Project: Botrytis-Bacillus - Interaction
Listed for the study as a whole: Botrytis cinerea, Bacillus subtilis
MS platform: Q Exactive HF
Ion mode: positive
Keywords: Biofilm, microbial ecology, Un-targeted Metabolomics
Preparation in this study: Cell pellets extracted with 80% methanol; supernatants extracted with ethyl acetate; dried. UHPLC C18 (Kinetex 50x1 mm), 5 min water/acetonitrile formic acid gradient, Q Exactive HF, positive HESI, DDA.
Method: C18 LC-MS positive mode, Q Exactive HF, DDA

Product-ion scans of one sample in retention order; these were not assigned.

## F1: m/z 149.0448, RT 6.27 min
121.0286 999
74.3527 627
130.8990 625
57.7104 542

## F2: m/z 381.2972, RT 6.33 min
381.2974 999
220.0609 190
220.0348 177
303.3220 86
268.1412 64
255.1232 63
82.9789 60

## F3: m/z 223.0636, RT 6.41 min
147.7396 999
70.7832 990
85.0921 988
64.0353 985
223.0646 970
55.4676 941
60.3800 926

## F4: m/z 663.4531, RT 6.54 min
495.2655 999
439.2028 566
383.1400 431
551.3276 422
327.0777 341
57.0705 223
607.3873 89
224.1504 80
430.3581 41

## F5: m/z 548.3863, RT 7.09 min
74.0970 999
57.0704 116
217.7456 90
224.1239 69
224.1452 64

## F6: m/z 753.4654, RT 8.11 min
198.9743 999
753.4646 298
217.8491 260
176.9923 61
216.9849 59
423.1861 55

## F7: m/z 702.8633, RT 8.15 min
226.9514 999
90.9771 854
158.9640 656
362.9259 75

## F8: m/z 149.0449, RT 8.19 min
91.0577 999
121.0283 748
149.0445 582
73.0476 384
75.0265 288
122.1008 222

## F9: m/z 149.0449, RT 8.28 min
91.0578 999
73.0473 866
149.0448 678
121.0283 662
93.0368 638
75.0268 458
131.9749 259
65.0392 192
58.9285 178
125.0143 171
70.0938 170
121.0409 159

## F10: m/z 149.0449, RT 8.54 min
91.0578 999
73.0476 601
149.0449 582
121.0287 563
93.0368 402
115.9700 396
107.9065 254
131.9742 218
113.9640 218
116.9661 191
75.0266 170
121.0384 169
135.8948 164
72.9377 150
65.0396 145
143.9272 143

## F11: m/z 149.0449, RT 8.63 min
91.0578 999
149.0445 601
115.9702 542
73.0474 448
143.9276 437
107.9062 413
93.0371 400
121.0284 384
75.0268 375
138.9865 230
113.9643 227
116.9664 224
112.9300 180
90.9487 132

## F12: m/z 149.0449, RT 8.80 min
91.0577 999
73.0472 526
93.0374 492
149.0450 451
115.9700 447
75.0265 316
143.9274 257
121.0287 251
116.9661 239
107.9061 156
138.9861 156

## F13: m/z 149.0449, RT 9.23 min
91.0579 999
93.0375 442
149.0446 434
73.0474 423
121.0284 348
115.9702 257
75.0267 243
116.9668 140
121.0381 111
143.9272 107
59.9068 82

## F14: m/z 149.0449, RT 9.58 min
91.0578 999
93.0375 543
149.0443 523
73.0474 393
121.0286 262
115.9699 258
75.0267 255
138.9860 99

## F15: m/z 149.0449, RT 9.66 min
91.0579 999
149.0450 449
73.0476 432
93.0373 393
121.0285 304
75.0266 292
115.9703 192
133.0142 171
143.9270 93
138.9861 91
107.0490 90
50.9903 81

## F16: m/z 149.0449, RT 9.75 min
91.0579 999
149.0447 543
73.0473 535
93.0373 479
75.0268 340
121.0285 310
115.9705 196
116.9662 148
143.9275 114
107.9062 103
138.9862 88

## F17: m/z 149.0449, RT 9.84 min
91.0578 999
73.0474 499
149.0446 498
93.0372 434
75.0268 315
121.0284 280
115.9709 100
58.9703 79
